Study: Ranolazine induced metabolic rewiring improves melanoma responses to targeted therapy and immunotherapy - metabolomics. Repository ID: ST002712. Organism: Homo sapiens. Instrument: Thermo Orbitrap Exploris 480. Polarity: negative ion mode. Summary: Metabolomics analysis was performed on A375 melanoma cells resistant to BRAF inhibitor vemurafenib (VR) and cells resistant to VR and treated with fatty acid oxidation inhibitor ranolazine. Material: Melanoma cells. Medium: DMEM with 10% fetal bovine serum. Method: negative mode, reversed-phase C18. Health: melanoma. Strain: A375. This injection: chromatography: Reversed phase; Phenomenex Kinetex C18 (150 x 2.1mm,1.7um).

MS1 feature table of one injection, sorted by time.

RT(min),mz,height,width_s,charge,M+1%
2.60,724.525,6.1e4,1,-,-
2.60,395.293,6.1e4,4,-,-
2.60,419.328,5.8e4,6,-,-
2.60,736.529,5.1e4,3,-,-
2.60,390.329,5.1e4,2,-,-
2.60,542.301,5.1e4,2,-,-
2.60,581.497,1.0e5,2,-,-
2.60,219.087,6.9e4,2,-,-
2.60,251.202,3.4e5,2,1,19
2.60,487.401,8.4e4,4,-,-
2.61,128.010,4.1e5,3,-,-
2.61,103.004,1.0e5,15,-,-
2.61,367.271,9.3e4,3,-,-
2.61,115.051,5.8e4,6,-,-
2.61,171.103,3.4e5,2,-,-
2.61,98.395,2.3e5,2,-,-
2.61,355.286,1.4e5,2,-,-
2.61,389.331,1.1e5,1,-,-
2.61,187.061,1.0e5,19,-,-
2.61,283.228,8.8e4,2,-,-
2.61,536.406,7.3e4,4,-,-
2.61,409.236,6.8e4,1,-,-
2.61,372.294,5.5e4,5,-,-
2.61,808.513,5.3e4,3,-,-
2.62,112.986,6.6e5,2,-,-
2.62,657.529,3.0e5,2,1,51
2.62,389.326,2.8e5,7,1,20
2.62,115.004,6.3e4,9,-,-
2.62,99.009,6.3e4,6,-,-
2.62,330.292,6.2e4,2,-,-
2.62,143.035,5.8e4,3,-,-
2.62,239.202,2.0e5,2,-,-
2.62,114.020,1.3e5,9,-,-
2.62,363.210,9.7e4,1,-,-
2.62,551.363,8.3e4,4,-,-
2.62,513.356,6.7e4,2,-,-
2.62,269.249,5.4e4,2,-,-
2.62,569.497,5.3e4,1,-,-
2.63,299.259,2.1e5,2,-,-
2.63,277.051,5.6e4,11,-,-
2.64,538.377,8.7e4,8,-,-
2.64,126.965,6.1e4,2,-,-
2.64,281.249,5.9e4,8,-,-
2.64,216.854,2.3e5,10,-,-
2.64,157.087,1.6e5,5,-,-
2.64,824.550,5.5e4,2,-,-
2.65,770.506,1.5e5,4,-,-
2.65,763.512,1.1e5,5,-,-
2.65,156.945,9.7e4,7,-,-
2.65,674.485,8.6e4,4,-,-
2.65,277.184,7.6e4,4,-,-
2.65,786.672,6.5e4,4,-,-
2.65,287.114,6.1e4,6,-,-
2.65,857.518,5.8e4,2,-,-
2.65,85.029,5.7e4,7,-,-
2.65,156.997,5.7e4,4,-,-
2.65,381.260,5.3e4,3,-,-
2.65,134.866,5.8e4,5,-,-
2.65,165.019,1.9e5,29,-,-
2.65,78.919,9.0e4,13,-,-
2.66,769.502,2.9e5,4,-,-
2.66,673.482,2.0e5,8,-,-
2.66,99.926,1.6e5,9,-,-
2.66,895.570,1.6e5,5,1,58
2.66,285.244,8.4e4,2,-,-
2.66,94.981,2.4e5,29,-,-
2.66,596.348,1.2e5,7,-,-
2.66,137.941,1.1e5,5,-,-
2.66,266.151,9.2e4,6,-,-
2.66,256.997,9.0e4,9,-,-
2.66,97.328,9.0e4,2,-,-
2.66,299.149,5.2e4,21,-,-
2.67,704.569,2.4e5,14,1,46
2.67,415.262,1.6e5,1,-,-
2.67,154.966,1.5e5,11,-,-
2.67,135.971,1.3e5,3,-,-
2.67,680.478,1.2e5,7,-,-
2.67,731.487,9.2e4,4,-,-
2.67,821.647,8.7e4,11,-,-
2.67,968.556,8.5e4,6,-,-
2.67,160.911,8.2e4,3,-,-
2.67,255.088,7.3e4,4,-,-
2.67,327.164,6.1e4,4,-,-
2.67,180.034,4.7e5,14,-,-
2.67,221.390,4.2e5,3,2,18
2.67,537.384,4.0e5,34,-,-
2.67,795.519,2.4e5,4,-,-
2.67,221.640,2.3e5,3,-,-
2.67,248.080,2.1e5,5,-,-
2.67,821.534,1.7e5,2,-,-
2.67,98.729,1.7e5,3,-,-
2.67,743.523,1.6e5,4,1,38
2.67,293.179,1.4e5,4,-,-
2.67,200.986,1.3e5,5,-,-
2.67,848.666,1.1e5,4,-,-
2.67,439.307,1.0e5,2,-,-
2.67,377.300,1.0e5,2,-,-
2.67,487.268,7.8e4,5,-,-
2.67,341.180,6.1e4,3,-,-
2.68,227.399,5.6e5,4,-,-
2.68,68.996,1.3e5,21,-,-
2.68,221.637,8.2e4,3,-,-
2.68,890.565,1.9e5,4,-,-
2.68,152.002,1.3e5,5,-,-
2.68,221.386,1.1e5,3,-,-
2.68,259.013,7.9e4,8,-,-
2.68,680.549,7.6e4,6,-,-
2.68,84.028,5.6e4,1,-,-
2.69,886.507,4.1e5,3,-,-
2.69,298.156,1.5e5,6,-,-
2.69,122.976,1.4e5,16,-,-
2.69,822.537,9.8e4,3,-,-
2.69,149.995,7.3e4,14,-,-
2.69,203.087,6.9e4,3,-,-
2.69,393.286,6.2e4,2,-,-
2.69,135.945,2.3e5,11,-,-
2.69,196.028,1.9e5,9,-,-
2.69,199.007,1.9e5,9,-,-
2.69,796.521,1.6e5,4,-,-
2.69,967.553,1.4e5,6,-,-
2.69,777.556,1.2e5,7,-,-
2.69,671.466,1.2e5,5,-,-
2.69,126.905,9.6e4,3,-,-
2.69,396.278,8.6e4,5,-,-
2.69,277.184,7.3e4,5,-,-
2.69,291.200,6.7e4,8,-,-
2.69,111.000,6.3e4,5,-,-
2.69,248.582,5.3e4,3,-,-
2.69,376.279,3.3e5,2,-,-
2.69,168.989,1.1e5,4,-,-
2.69,217.854,7.5e4,5,-,-
2.69,515.282,7.2e4,2,-,-
2.69,511.369,6.3e4,2,-,-
2.69,82.954,6.1e4,4,-,-
2.69,158.912,5.7e4,4,-,-
2.70,138.971,1.9e5,21,-,-
2.70,439.283,1.2e5,2,-,-
2.70,279.127,7.2e4,8,-,-
2.70,353.200,6.6e4,2,-,-
2.70,463.328,1.4e5,2,-,-
2.70,101.397,9.8e4,1,-,-
2.70,723.498,6.1e4,2,-,-
2.70,618.485,5.8e4,4,-,-
2.71,361.260,6.4e5,4,1,22
2.71,873.550,5.5e5,6,1,56
2.71,701.594,4.3e5,5,-,-
2.71,299.259,2.5e5,2,-,-
2.71,101.286,2.5e5,3,-,-
2.71,309.205,2.5e5,1,-,-
2.71,313.165,1.3e5,5,-,-
2.71,671.565,1.0e5,3,-,-
2.71,115.004,1.0e5,5,-,-
2.71,199.170,7.8e4,5,-,-
2.71,585.361,6.0e4,9,-,-
2.71,885.503,2.6e5,2,-,-
2.71,633.528,2.6e5,2,1,55
2.71,79.943,1.9e5,3,-,-
2.71,323.190,1.5e5,2,-,-
2.71,699.497,1.2e5,5,-,-
2.71,674.485,1.2e5,1,-,-
2.71,309.174,9.1e4,4,-,-
2.71,744.526,7.9e4,2,-,-
2.71,185.155,7.5e4,4,-,-
2.71,339.211,7.2e4,4,-,-
2.71,80.055,6.8e4,4,-,-
2.71,635.475,6.6e4,1,-,-
2.71,125.900,6.5e4,2,-,-
2.71,279.164,6.2e4,4,-,-
2.71,703.598,5.7e4,4,-,-
2.72,78.986,9.1e4,4,-,-
2.72,161.046,8.9e4,5,-,-
2.72,527.253,5.7e4,3,-,-
2.73,799.550,9.0e4,5,-,-
2.73,72.993,1.9e5,12,-,-
2.73,97.328,1.2e5,3,-,-
2.73,327.233,8.2e4,4,-,-
2.73,454.274,8.0e4,9,-,-
2.73,201.957,6.7e4,10,-,-
2.74,659.544,1.8e5,1,-,-
2.74,133.992,8.0e4,12,-,-
2.74,512.290,7.3e4,2,-,-
2.74,239.060,6.9e4,5,-,-
2.74,215.051,6.3e4,4,-,-
2.74,715.511,5.9e4,1,-,-
2.74,684.420,5.9e4,3,-,-
2.74,160.911,5.6e4,8,-,-
2.74,243.160,5.4e4,8,-,-
2.74,129.092,5.2e4,4,-,-
2.74,65.015,3.4e5,1,-,-
2.74,157.051,2.5e5,1,-,-
2.74,159.067,2.0e5,1,-,-
2.74,171.067,1.7e5,2,-,-
2.74,84.028,8.3e4,7,-,-
2.74,439.306,6.2e4,3,-,-
2.74,99.009,4.9e4,3,-,-
2.74,389.330,8.7e4,5,-,-
2.74,369.259,8.7e4,10,-,-
2.74,213.186,7.8e4,9,-,-
2.74,365.225,5.3e4,2,-,-
2.74,111.000,5.2e4,4,-,-
2.75,485.271,1.4e5,10,-,-
2.75,683.417,9.6e4,4,-,-
2.75,465.322,7.8e4,3,-,-
2.75,535.403,1.2e5,5,-,-
2.75,97.328,1.1e5,1,-,-
2.75,95.728,1.1e5,8,-,-
2.75,95.840,5.3e4,7,-,-
2.75,809.516,5.2e4,2,-,-
2.75,815.564,5.2e4,3,-,-
2.76,583.513,3.8e5,3,1,40
2.76,131.990,6.0e4,17,-,-
2.76,361.278,7.6e4,6,-,-
2.76,231.087,6.7e4,8,-,-
2.76,405.304,6.4e4,9,-,-
2.77,97.328,1.1e5,3,-,-
2.77,82.834,9.9e4,9,-,-
2.77,419.329,8.9e4,9,-,-
2.77,381.260,6.4e4,3,-,-
2.77,112.986,6.7e5,1,-,-
2.77,429.213,3.5e5,2,1,19
2.77,297.244,3.1e5,2,1,17
2.77,583.495,1.8e5,2,-,-
2.77,457.317,1.4e5,2,-,-
2.77,369.301,1.2e5,2,-,-
2.77,343.267,9.3e4,8,-,-
2.77,466.310,7.0e4,8,-,-
2.77,389.335,6.7e4,5,-,-
2.77,823.645,5.7e4,2,-,-
2.77,681.481,5.5e4,4,-,-
2.77,539.326,5.4e4,4,-,-
2.77,92.838,5.2e4,4,-,-
2.78,273.098,5.3e4,1,-,-
2.78,116.972,1.6e5,8,-,-
2.78,557.479,9.8e4,2,-,-
2.78,97.323,9.3e4,2,-,-
2.78,327.180,9.0e4,13,-,-
2.78,525.201,7.7e4,9,-,-
2.78,119.947,6.6e4,8,-,-
2.78,808.513,6.5e4,8,-,-
2.79,146.966,6.7e4,7,-,-
2.80,88.004,3.1e5,14,-,-
2.80,106.041,2.5e5,2,-,-
2.80,615.360,1.5e5,7,-,-
2.80,654.462,1.1e5,2,-,-
2.80,392.317,9.9e4,4,-,-
2.80,680.550,9.4e4,3,-,-
2.80,179.056,7.3e4,5,-,-
2.80,536.407,7.0e4,6,-,-
2.80,259.119,6.8e4,5,-,-
2.80,366.222,6.7e4,2,-,-
2.80,158.082,6.5e4,4,-,-
2.80,87.617,5.8e4,9,-,-
2.80,74.025,5.7e4,2,-,-
2.80,92.928,5.2e4,4,-,-
2.81,135.895,2.9e5,4,-,-
2.81,609.528,2.3e5,2,1,50
2.81,411.348,1.4e5,3,-,-
2.81,137.892,9.3e4,4,-,-
2.81,127.040,6.6e4,3,-,-
2.81,538.377,6.4e4,3,-,-
2.81,155.002,2.9e5,10,-,-
2.81,393.296,1.3e5,4,-,-
2.81,128.035,1.0e5,12,-,-
2.81,446.170,7.3e4,2,-,-
2.81,138.020,5.9e4,2,-,-
2.82,429.213,6.3e5,2,-,-
2.82,227.401,3.0e5,1,-,-
2.82,315.145,6.4e4,6,-,-
2.82,185.118,6.0e4,11,-,-
2.82,515.282,6.0e4,5,-,-
2.82,194.906,5.7e4,4,-,-
2.82,481.302,5.7e4,5,-,-
2.82,129.092,5.4e4,2,-,-
2.82,127.001,3.2e5,9,-,-
2.82,323.220,1.1e5,1,-,-
2.82,585.529,1.0e5,4,-,-
2.82,84.009,9.5e4,9,-,-
2.82,118.918,7.1e4,5,-,-
2.82,185.155,6.7e4,3,-,-
2.82,674.484,5.8e4,2,-,-
2.82,175.080,5.7e4,2,-,-
2.82,229.145,5.1e4,5,-,-
2.83,571.513,6.6e5,2,1,38
2.83,389.325,4.4e5,9,-,-
2.83,403.306,3.9e5,9,1,28
2.83,275.054,2.6e5,6,-,-
2.83,132.900,1.5e5,5,-,-
2.83,468.281,1.5e5,3,-,-
2.83,813.548,9.2e4,3,-,-
2.83,131.035,8.3e4,9,-,-
2.83,239.060,7.7e4,1,-,-
2.83,116.035,7.5e4,4,-,-
2.83,351.203,7.3e4,8,-,-
2.83,185.082,7.2e4,6,-,-
2.83,112.999,6.9e4,2,-,-
2.83,98.025,6.6e4,6,-,-
2.83,337.205,6.5e4,3,-,-
2.83,125.900,5.5e4,6,-,-
2.83,118.970,5.5e4,1,-,-
2.83,415.306,5.1e5,2,1,20
2.83,135.945,1.5e5,4,-,-
2.83,569.329,1.3e5,4,-,-
2.83,401.291,1.2e5,2,-,-
2.83,277.051,1.2e5,5,-,-
2.83,443.259,1.2e5,3,-,-
2.83,126.965,7.6e4,2,-,-
2.83,784.514,7.4e4,11,-,-
2.83,715.610,6.8e4,1,-,-
2.83,755.527,6.4e4,2,-,-
2.83,85.029,6.0e4,7,-,-
2.83,119.035,6.0e4,4,-,-
2.83,367.269,5.7e4,4,-,-
2.83,96.960,5.5e4,2,-,-
2.83,240.077,5.2e4,4,-,-
2.83,302.074,5.0e4,2,-,-
2.83,677.550,4.0e5,11,1,63
2.83,391.262,4.0e5,2,-,-
2.83,821.647,9.8e4,3,-,-
2.83,655.457,9.2e4,5,-,-
2.83,91.312,6.3e4,1,-,-
2.84,229.108,8.5e4,3,-,-
2.84,446.242,7.9e4,3,-,-
2.84,281.249,7.1e4,3,-,-
2.84,381.260,5.0e4,2,-,-
2.84,588.342,2.3e5,4,-,-
2.85,339.327,1.7e5,3,-,-
2.85,583.495,1.7e5,3,-,-
2.85,417.156,1.2e5,2,-,-
2.85,449.258,4.2e5,2,1,27
2.85,91.312,2.1e5,2,-,-
2.85,721.500,1.9e5,3,-,-
2.85,82.946,9.5e4,3,-,-
2.85,285.083,6.4e4,8,-,-
2.86,728.524,4.5e5,3,1,47
2.86,617.482,3.3e5,3,1,41
2.86,556.304,3.3e5,3,1,48
2.86,736.529,2.9e5,3,1,46
2.86,627.521,2.8e5,1,-,-
2.86,837.547,2.6e5,14,-,-
2.86,611.384,2.4e5,6,-,-
2.86,97.574,2.2e5,2,-,-
2.86,672.497,2.2e5,3,-,-
2.86,737.496,2.1e5,2,-,-
2.86,97.322,1.9e5,3,-,-
2.86,611.329,1.8e5,3,-,-
2.86,760.530,1.7e5,3,-,-
2.86,82.505,1.7e5,3,-,-
2.86,551.363,1.5e5,4,-,-
2.86,83.170,1.5e5,2,-,-
2.86,171.103,1.4e5,11,-,-
2.86,168.034,1.4e5,6,-,-
2.86,271.228,1.1e5,5,-,-
2.86,677.449,1.0e5,2,-,-
2.86,613.541,6.8e5,2,1,55
2.86,585.510,6.8e5,2,1,52
2.86,788.523,6.5e5,3,1,62
2.86,771.518,6.3e5,7,-,-
2.86,73.283,6.2e5,1,-,-
2.86,762.508,5.7e5,2,1,53
2.86,407.266,5.6e5,2,-,-
2.86,785.670,5.5e5,2,1,35
2.86,803.662,4.8e5,2,1,48
2.86,899.566,4.6e5,4,1,85
2.86,701.503,4.2e5,1,-,-
2.86,427.200,4.0e5,1,-,-
2.86,702.507,3.9e5,1,-,-
2.86,698.513,3.5e5,2,-,-
2.86,433.333,3.2e5,2,-,-
2.86,712.492,3.0e5,2,-,-
2.86,609.510,2.9e5,2,1,37
2.86,655.534,2.8e5,2,-,-
2.86,845.618,2.7e5,2,1,76
2.86,85.171,2.4e5,2,-,-
2.86,736.492,2.3e5,3,-,-
2.86,392.265,2.2e5,3,-,-
2.86,776.524,2.2e5,2,-,-
2.86,641.573,2.0e5,2,-,-
2.86,762.544,2.0e5,2,-,-
2.86,702.597,2.0e5,3,-,-
2.86,98.395,1.8e5,2,-,-
2.86,93.819,1.6e5,2,-,-
2.86,80.280,1.5e5,3,-,-
2.86,778.539,1.4e5,2,-,-
2.86,288.073,1.4e5,6,-,-
2.86,137.987,1.2e5,7,-,-
2.86,500.278,1.2e5,3,-,-
2.86,79.614,9.4e4,2,-,-
2.86,751.513,8.7e4,2,-,-
2.87,88.004,3.4e5,9,-,-
2.87,763.609,2.5e5,1,-,-
2.87,121.030,2.3e5,5,-,-
2.87,686.476,1.2e5,2,-,-
2.87,669.604,1.1e5,2,-,-
2.87,814.560,1.0e5,6,-,-
2.87,688.493,2.4e5,4,-,-
2.87,535.412,1.5e5,4,-,-
2.87,349.275,6.4e4,5,-,-
2.87,390.281,2.4e5,2,-,-
2.87,327.180,7.3e4,3,-,-
2.88,241.214,1.1e5,2,-,-
